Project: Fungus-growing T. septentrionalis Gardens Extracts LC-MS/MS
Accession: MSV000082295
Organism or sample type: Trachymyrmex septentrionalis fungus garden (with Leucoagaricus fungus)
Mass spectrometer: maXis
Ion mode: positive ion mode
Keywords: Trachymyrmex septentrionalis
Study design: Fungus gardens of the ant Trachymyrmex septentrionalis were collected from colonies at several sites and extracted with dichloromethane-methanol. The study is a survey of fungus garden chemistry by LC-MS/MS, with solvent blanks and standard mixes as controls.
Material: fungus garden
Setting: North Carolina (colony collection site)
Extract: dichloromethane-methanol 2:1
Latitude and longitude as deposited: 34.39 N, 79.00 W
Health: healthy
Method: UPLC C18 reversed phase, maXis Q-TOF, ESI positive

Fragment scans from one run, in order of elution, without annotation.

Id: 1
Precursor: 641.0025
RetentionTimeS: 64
mzs: [199.0512,248.9845,413.1728,483.0536,517.9733,556.2556,582.0316,602.0182,602.0699,602.9378,603.0228,622.0109,637.8875]
intensities: [10,13,15,6,8,5,17,100,28,12,9,6,5]

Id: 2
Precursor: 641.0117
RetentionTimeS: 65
mzs: [140.0705,455.9937,458.0061,519.0158,533.0241,534.9573,564.3704,582.0667,602.0237,603.0312,619.9509,622.0274,623.0391,641.0204]
intensities: [12,10,7,5,5,5,5,7,100,15,13,7,10,11]

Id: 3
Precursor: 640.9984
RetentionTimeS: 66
mzs: [268.1537,333.7923,365.8124,371.9724,394.9877,438.8688,465.9975,478.0008,524.9461,533.8988,539.9022,601.9169,602.0158,603.0207,603.9515,619.9380,621.9672,622.0245]
intensities: [18,9,20,10,15,10,13,13,10,13,11,25,100,11,12,17,19,13]

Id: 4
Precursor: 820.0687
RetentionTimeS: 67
mzs: [199.0490,200.0455,201.0516,202.0250,514.0274,713.9832]
intensities: [100,18,13,5,5,6]

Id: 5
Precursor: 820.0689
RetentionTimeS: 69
mzs: [199.0029,199.0523,199.1112,200.0379,201.0296,201.9761,335.9462,405.4742,528.1087,622.0708,631.8569,647.6675,695.9794,711.1478]
intensities: [9,100,11,13,6,7,8,7,5,8,5,4,10,5]

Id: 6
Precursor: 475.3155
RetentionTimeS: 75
mzs: [169.8386,249.1182,249.1613,250.1336,250.1768,251.1754,255.0081,280.9912]
intensities: [5,32,100,4,17,9,4,4]

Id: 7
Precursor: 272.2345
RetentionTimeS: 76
mzs: [100.1138,101.1169,198.1521,199.1906,209.1733,209.2076,210.1490,211.1673,226.8304,227.1687,228.1626,228.1867,228.2151]
intensities: [100,16,6,9,56,12,9,4,5,42,4,17,5]

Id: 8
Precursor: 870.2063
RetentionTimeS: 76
mzs: [141.0539,192.8418,208.8419,249.0520,249.1496,249.1787,250.1344,250.1543,250.1980,251.1475,251.1810,476.9468,490.7628,505.2541,583.0588,694.0004,712.6587,735.9348]
intensities: [7,5,7,5,100,71,11,19,18,8,6,6,7,5,6,5,6,5]

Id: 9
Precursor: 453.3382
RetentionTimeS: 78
mzs: [100.1087,110.0736,209.1653,210.1638,227.1724,228.1765,392.0870]
intensities: [19,4,23,5,100,9,4]

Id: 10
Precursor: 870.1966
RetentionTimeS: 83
mzs: [209.1548,249.1639,250.1280,250.1777,251.1341,251.1801,380.9909,430.2363,473.0697,477.9630,552.9692,621.9515,622.0399,644.0112,644.0920,666.6355,679.9452,752.4797]
intensities: [8,100,8,15,9,10,15,6,8,7,7,9,8,15,7,7,6,7]

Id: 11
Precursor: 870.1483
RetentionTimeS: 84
mzs: [235.9465,247.0959,249.1203,249.1624,250.1649,388.7965,402.0558,412.7592,445.2346,553.6232,621.6442,643.9991,682.8966,684.0779,695.9819,705.9581,779.0139,802.0133]
intensities: [11,17,10,100,43,12,9,9,8,13,10,15,11,9,9,23,12,9]

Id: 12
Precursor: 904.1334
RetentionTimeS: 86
mzs: [251.9282,280.1033,283.1128,284.0765,284.1034,335.0775,429.1161,498.7892,511.0267,557.9486,580.9648,589.1181,643.9621,644.0168,645.0042,661.3786,715.0620,774.6519]
intensities: [14,15,14,11,10,12,11,10,19,11,12,9,26,100,15,11,17,10]

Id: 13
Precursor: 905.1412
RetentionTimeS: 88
mzs: [238.9293,283.0629,283.0988,477.1627,535.1689,575.9383,607.9329,636.7650,643.9941,644.9789,695.9512,713.8824,740.8300,754.8649,756.2110,764.9631,831.2009,864.0671]
intensities: [10,7,26,9,13,9,9,10,100,14,8,7,11,9,8,8,8,10]

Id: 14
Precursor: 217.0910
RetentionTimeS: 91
mzs: [115.0528,117.0675,143.0739,144.0767,144.1146,145.0542,145.0752,154.0529,170.0629,173.0958,215.2714]
intensities: [6,5,23,100,5,6,15,6,6,4,5]

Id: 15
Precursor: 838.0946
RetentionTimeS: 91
mzs: [144.0810,166.1111,215.0449,217.0909,218.0576,219.1153,341.9804,392.7600,457.9489,487.9701,537.7632,558.0028,601.0645,621.8909,622.0096,644.0103,688.6442,716.9640]
intensities: [19,8,8,42,6,4,6,5,8,6,6,5,5,6,100,8,4,5]

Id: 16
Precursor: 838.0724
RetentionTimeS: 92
mzs: [144.0703,217.0911,218.1031,219.1126,232.9220,291.0503,621.9209,622.0140,622.1099,622.3792,623.0245,643.9929,644.9873,656.3826,705.9448,800.0245]
intensities: [5,39,4,4,6,5,5,100,5,5,12,22,5,5,6,4]

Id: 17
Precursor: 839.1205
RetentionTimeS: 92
mzs: [144.0768,145.0821,217.0948,220.0533,415.8749,425.9959,469.6993,539.9965,622.0147,623.0189,624.0302,644.0125,644.9974]
intensities: [17,6,16,4,5,4,4,5,100,10,6,23,8]

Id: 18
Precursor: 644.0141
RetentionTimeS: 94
mzs: [168.0045,287.9624,323.0205,349.9094,394.0216,400.8358,402.8334,412.6699,439.0865,450.9072,495.9095,582.0090,600.8943,601.9498,602.0151,603.0760,620.9608,644.0170]
intensities: [8,9,10,13,15,12,12,9,8,9,8,9,8,13,30,14,10,100]

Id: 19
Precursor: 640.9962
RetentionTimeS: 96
mzs: [330.9936,361.3802,372.9994,480.5280,492.5073,496.7845,540.0229,540.0624,562.0298,562.0868,565.0866,582.0352,601.9838,602.0322,602.1444,602.9609,603.0443,640.9893]
intensities: [29,28,18,9,16,9,12,14,10,13,21,10,66,100,14,16,25,34]

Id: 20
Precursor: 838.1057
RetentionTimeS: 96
mzs: [144.0828,145.0781,217.0967,232.9452,622.0224,623.0241,644.0074,644.9969,704.9641]
intensities: [18,5,21,4,100,13,41,4,5]

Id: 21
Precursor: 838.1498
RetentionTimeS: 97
mzs: [144.0728,166.9794,217.0926,218.0702,249.1039,382.8531,426.1262,498.0117,621.9153,622.0197,622.1487,622.2302,622.9263,623.0159,623.0626,643.9911,644.9942,645.9918]
intensities: [33,8,34,7,9,7,8,10,21,100,10,7,7,18,8,55,10,8]

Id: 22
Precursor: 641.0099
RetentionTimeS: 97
mzs: [136.9333,246.9655,282.9549,309.0649,309.9778,334.9691,374.8304,456.0191,456.9606,554.0234,554.7990,582.3723,601.9761,603.0233,604.0062,613.2306,622.0102,641.0071]
intensities: [31,31,25,20,21,18,18,47,25,43,30,20,100,41,22,26,22,21]

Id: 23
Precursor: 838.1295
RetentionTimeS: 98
mzs: [132.0708,144.0541,144.0771,145.0811,217.0961,218.1008,218.1202,219.1228,460.9687,610.4045,622.0430,623.0256,624.0216,624.0475,643.9859,644.0431,644.8975,646.0648]
intensities: [10,11,21,10,21,9,15,14,12,14,100,27,15,12,29,23,12,9]

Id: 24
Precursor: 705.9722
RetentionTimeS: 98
mzs: [312.0040,395.9746,436.0275,443.1385,471.9801,523.9728,531.1902,572.7087,602.0089,602.0426,602.1031,602.9908,603.0315,643.9997,644.0370,659.9533,685.9543,691.0269]
intensities: [16,15,18,18,24,21,16,18,51,36,22,18,18,60,100,17,41,23]

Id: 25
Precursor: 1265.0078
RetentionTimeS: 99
mzs: [309.1227,443.0809,581.1882,595.7436,596.4360,596.8056,599.2576,606.7687,615.2901,643.9128,644.0097,644.1459,644.9492,645.0458,709.3130,908.5758,1076.0417,1115.5743]
intensities: [12,16,9,11,9,11,15,11,14,9,100,12,11,15,9,9,11,7]

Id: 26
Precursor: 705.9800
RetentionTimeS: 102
mzs: [249.9065,267.0650,292.9523,344.8688,436.7079,491.9316,496.2249,529.1335,535.8419,538.0099,593.9896,601.9376,602.0278,644.0058,648.2562,685.9749,704.0345,705.9832]
intensities: [12,14,14,15,9,9,9,12,9,9,10,11,79,94,10,22,12,100]

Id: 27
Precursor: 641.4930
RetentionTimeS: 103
mzs: [191.9671,307.9832,372.9902,411.8091,453.9860,475.9853,476.0266,478.9850,483.9039,506.7457,518.0004,538.7963,540.0031,558.9224,582.0225,599.9282,602.0220,639.9862]
intensities: [23,24,11,20,14,13,17,13,18,14,14,14,13,18,57,21,100,22]

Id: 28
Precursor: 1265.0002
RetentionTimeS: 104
mzs: [268.1310,297.1762,563.8331,619.8122,625.7426,643.9349,643.9965,645.0148,646.0234,646.1017,758.8192,836.7434,904.4805,1136.6067,1148.3696,1251.1167]
intensities: [14,13,8,17,9,7,100,25,8,8,11,14,7,10,6,7]

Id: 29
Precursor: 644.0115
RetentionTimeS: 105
mzs: [155.0834,270.9427,298.9919,309.9471,370.9641,393.9564,457.9910,468.0353,517.9883,520.8951,538.0072,540.0051,565.0132,582.0134,602.0258,602.9959,621.9736,639.9655]
intensities: [17,13,13,14,13,11,11,11,19,11,13,20,12,21,100,13,16,11]

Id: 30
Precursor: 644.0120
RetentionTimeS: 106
mzs: [268.9356,276.9019,311.9532,332.9642,358.0617,482.9375,487.7011,540.1968,561.9950,565.0280,582.0220,598.0817,599.9891,601.9691,602.0189,603.0122,625.1996,644.0071]
intensities: [9,11,8,9,8,8,8,9,7,7,8,8,14,10,51,8,7,100]

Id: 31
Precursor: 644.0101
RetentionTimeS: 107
mzs: [233.9656,325.1138,361.9441,373.9746,393.9775,395.0206,455.9857,458.0174,521.9335,535.7382,539.1083,540.0609,591.9695,602.0057,602.1019,603.0204,637.9777,644.0046]
intensities: [11,11,10,12,11,13,21,12,10,10,11,12,11,37,10,18,15,100]

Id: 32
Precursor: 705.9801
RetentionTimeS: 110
mzs: [356.8723,393.9645,398.7735,562.0016,565.5652,582.0234,602.0209,602.1693,603.0429,622.0127,637.9876,643.9948,644.0452,644.9999,645.3734,686.0037,686.9891,705.9792]
intensities: [15,16,16,17,15,26,61,13,23,24,15,75,21,13,15,13,19,100]

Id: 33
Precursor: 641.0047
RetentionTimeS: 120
mzs: [287.9724,291.9037,396.9764,404.9981,454.2326,478.9940,538.0319,540.0612,561.9805,582.0175,602.0143,602.1362,603.0206,603.1384,614.1221,623.0651,631.0173,640.9976]
intensities: [14,8,11,8,7,11,11,7,9,8,100,8,32,7,15,8,13,13]

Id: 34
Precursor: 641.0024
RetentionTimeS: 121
mzs: [188.0762,189.9639,311.9395,319.0992,455.9948,471.9427,477.9981,483.8623,518.0116,538.2122,539.9977,540.0443,542.0085,558.0237,562.0087,602.0225,603.0356,603.9673]
intensities: [8,14,9,15,9,14,13,9,8,9,10,15,13,10,13,100,26,13]

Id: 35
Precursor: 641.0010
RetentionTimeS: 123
mzs: [226.7868,265.8535,320.9875,338.8640,455.9905,531.9522,538.0068,539.9860,557.9470,560.0201,562.0179,563.9942,583.0323,602.0245,602.0939,602.1488,615.9670,619.9555]
intensities: [11,7,11,6,9,7,15,11,6,7,9,12,7,100,22,10,7,9]

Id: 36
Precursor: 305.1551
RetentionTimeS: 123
mzs: [146.0945,178.9929,221.8839,224.8964,253.9109,305.1537]
intensities: [14,7,6,8,9,100]

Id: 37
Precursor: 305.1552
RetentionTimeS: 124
mzs: [109.0991,166.9497,299.1350,305.1565]
intensities: [14,10,9,100]

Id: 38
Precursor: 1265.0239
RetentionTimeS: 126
mzs: [310.8620,416.7754,417.7404,599.6860,600.1469,600.7073,643.8716,644.0082,644.0897,645.0207,651.8625,652.2919,652.6705,723.6337,853.9139,915.9870,1061.8967,1207.8845]
intensities: [11,8,7,6,7,11,6,100,8,29,8,6,8,6,12,15,7,8]

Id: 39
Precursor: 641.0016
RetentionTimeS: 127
mzs: [204.9578,334.9454,419.7796,434.0137,456.0068,485.7031,500.7494,512.8001,518.0502,532.0245,555.1110,581.9737,582.0200,583.0263,601.9604,602.0255,603.0293,622.0302]
intensities: [16,8,8,11,8,8,10,15,11,9,9,8,9,16,9,100,28,11]

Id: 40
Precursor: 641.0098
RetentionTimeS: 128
mzs: [408.9457,417.0308,432.9835,445.1516,454.9066,455.9973,495.0564,520.1958,528.7851,537.9935,540.0217,559.9818,582.1483,601.8889,601.9454,602.0416,603.0085,604.0220]
intensities: [6,6,4,9,7,7,10,7,7,7,8,6,8,8,5,100,4,8]

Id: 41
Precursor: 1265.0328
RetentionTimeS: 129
mzs: [250.1426,295.0908,545.7536,547.8585,561.7583,576.8390,581.3177,604.8321,605.7543,612.2206,644.0186,645.0244,646.0168,659.8310,717.5440,813.4416,896.8582,961.3198]
intensities: [13,7,7,8,5,6,6,7,7,11,100,20,9,7,8,7,6,8]

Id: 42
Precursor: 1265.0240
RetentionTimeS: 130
mzs: [140.0541,572.7730,583.9011,586.6807,603.7146,644.0101,644.9817,645.0299,953.5770,1060.5009,1100.2095,1111.9143,1186.3091,1233.9329]
intensities: [13,4,6,4,11,100,7,44,14,5,5,11,7,4]

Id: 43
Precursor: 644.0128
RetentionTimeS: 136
mzs: [197.0946,232.9200,247.0035,248.9228,248.9782,299.9947,455.9635,455.9979,494.1779,518.0037,534.1034,561.1504,602.0256,603.0411,610.7709,621.9942,639.9861,644.0034]
intensities: [16,14,16,18,18,25,15,33,25,31,15,15,89,29,16,17,22,100]

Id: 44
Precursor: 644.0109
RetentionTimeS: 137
mzs: [122.0035,215.0252,237.0112,286.9804,309.9431,392.7901,449.0796,456.0672,500.2266,512.8384,521.9897,542.0042,562.0304,581.9976,602.0219,603.0464,604.9960,644.0161]
intensities: [13,12,13,15,27,12,13,19,14,17,13,13,14,16,52,16,12,100]

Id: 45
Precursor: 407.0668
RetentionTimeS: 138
mzs: [143.9930,151.9853,159.9585,171.0518,215.0294,216.0296,216.0687,217.0189,217.0330,235.0890,339.1664]
intensities: [10,5,6,6,100,12,5,8,10,5,4]

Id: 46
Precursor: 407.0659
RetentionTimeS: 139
mzs: [143.9895,215.0253,216.0269,217.0176,341.2592]
intensities: [5,100,13,11,4]

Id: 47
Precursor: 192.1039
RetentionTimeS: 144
mzs: [107.0477,107.0730,108.0783,134.0602,134.9370,135.0309,145.0426,149.0812,150.0884,151.1032,164.0706,174.0902,181.0543,181.0750,192.1077]
intensities: [9,14,25,36,5,6,8,30,75,5,6,6,8,15,100]

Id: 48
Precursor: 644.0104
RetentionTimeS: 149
mzs: [297.9755,315.0928,373.0943,517.9853,519.9868,538.9006,562.0065,569.8723,581.9907,602.0165,602.0506,603.0207,604.0200,618.0100,622.0168,637.9915,641.0067,644.0084]
intensities: [9,12,9,10,11,9,8,14,15,43,50,20,11,8,13,9,8,100]

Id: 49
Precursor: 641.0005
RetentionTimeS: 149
mzs: [167.9989,330.9615,330.9976,392.0732,393.9803,427.9255,435.0346,457.9998,517.9969,540.0145,542.0096,557.9073,582.0375,583.0030,602.0103,603.0182,619.9236,630.9834]
intensities: [13,15,15,15,24,12,12,15,15,21,15,12,12,15,100,35,10,17]

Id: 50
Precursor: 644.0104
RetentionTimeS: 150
mzs: [207.9565,246.9254,266.9756,351.9705,352.0352,368.9371,392.9673,476.9769,517.9821,518.0441,531.0269,538.0148,540.0429,541.9769,582.0073,602.0139,603.0137,641.0150]
intensities: [28,17,18,21,29,17,18,33,25,19,23,17,27,20,49,100,50,25]

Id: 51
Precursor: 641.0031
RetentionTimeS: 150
mzs: [190.8450,215.0385,288.9410,289.9752,296.9647,303.0007,305.0573,470.8555,518.0126,540.0098,540.1187,559.7968,583.0202,599.9308,602.0139,603.0184,617.9252,640.9969]
intensities: [10,9,9,11,9,10,7,10,8,7,9,8,8,7,100,18,8,14]

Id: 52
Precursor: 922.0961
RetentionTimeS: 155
mzs: [262.0580,283.1786,285.0866,301.0712,302.0777,303.0741,304.0546,320.0800,323.0595,324.0495,538.5793,547.9895,568.9446,644.0636,657.6546,687.4302,697.0180,840.9620]
intensities: [8,6,7,100,23,12,7,8,6,7,6,7,9,6,7,6,7,6]

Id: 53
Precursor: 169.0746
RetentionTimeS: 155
mzs: [96.0682,115.0567,141.1138,142.0581,169.0746]
intensities: [5,12,5,13,100]

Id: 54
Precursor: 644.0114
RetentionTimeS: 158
mzs: [120.9769,216.0876,291.0041,321.2353,361.1887,363.1313,414.8120,581.9960,582.0431,595.9367,600.9236,602.0312,602.9952,617.9828,619.9504,637.9789,642.0076,644.0118]
intensities: [10,11,14,16,13,10,14,19,20,11,12,100,17,19,11,17,14,70]

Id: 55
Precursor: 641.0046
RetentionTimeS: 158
mzs: [242.0332,253.1138,259.9749,327.1542,435.9791,460.9968,482.2269,482.5601,486.0483,519.8898,537.9922,540.0275,542.0103,602.0363,603.0194,604.0336,622.0459,641.0131]
intensities: [10,8,14,9,10,7,10,11,9,8,10,9,9,100,29,9,18,27]

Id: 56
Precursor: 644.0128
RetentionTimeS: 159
mzs: [167.0276,252.0396,258.1103,268.1567,271.9376,393.9739,427.6599,453.9927,455.9668,474.2089,521.9966,579.9696,582.0007,602.0206,603.0239,604.0771,640.9993,644.0103]
intensities: [13,13,14,13,20,14,15,16,13,17,13,15,23,100,45,16,15,62]

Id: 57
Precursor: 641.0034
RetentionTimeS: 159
mzs: [340.9034,360.1567,388.8495,415.9778,453.9924,471.9280,478.9817,517.9807,519.9935,562.0619,579.5914,582.0059,602.0227,603.0148,622.0092,631.5005,636.7394,637.9430]
intensities: [12,12,9,12,9,8,13,13,12,16,12,11,100,16,11,12,9,10]

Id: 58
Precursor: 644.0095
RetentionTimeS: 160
mzs: [175.0322,245.9373,274.9381,367.0404,371.9712,408.8571,413.9207,453.9940,455.9742,456.9858,517.9749,538.0009,562.1865,582.0082,600.0182,602.0215,603.0402,644.0077]
intensities: [10,10,10,9,8,9,11,10,9,9,9,11,8,11,8,100,24,49]

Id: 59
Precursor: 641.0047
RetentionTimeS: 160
mzs: [128.0694,247.9329,314.1819,364.9094,386.2541,436.8130,455.2595,458.7047,499.1381,538.0065,540.0021,582.0164,602.0240,603.0367,603.1357,619.9772,624.0073,640.9997]
intensities: [13,9,11,8,13,8,10,8,11,10,9,14,100,35,13,9,9,44]

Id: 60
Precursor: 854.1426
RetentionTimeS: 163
mzs: [216.9282,233.0738,254.9216,363.0886,397.8876,422.1559,529.9314,546.0028,567.0388,608.0297,613.0033,644.0051,645.0179,687.2532,692.0594,695.9261,717.9415,800.5922]
intensities: [9,10,9,10,8,9,11,8,9,11,9,100,20,9,13,9,9,9]
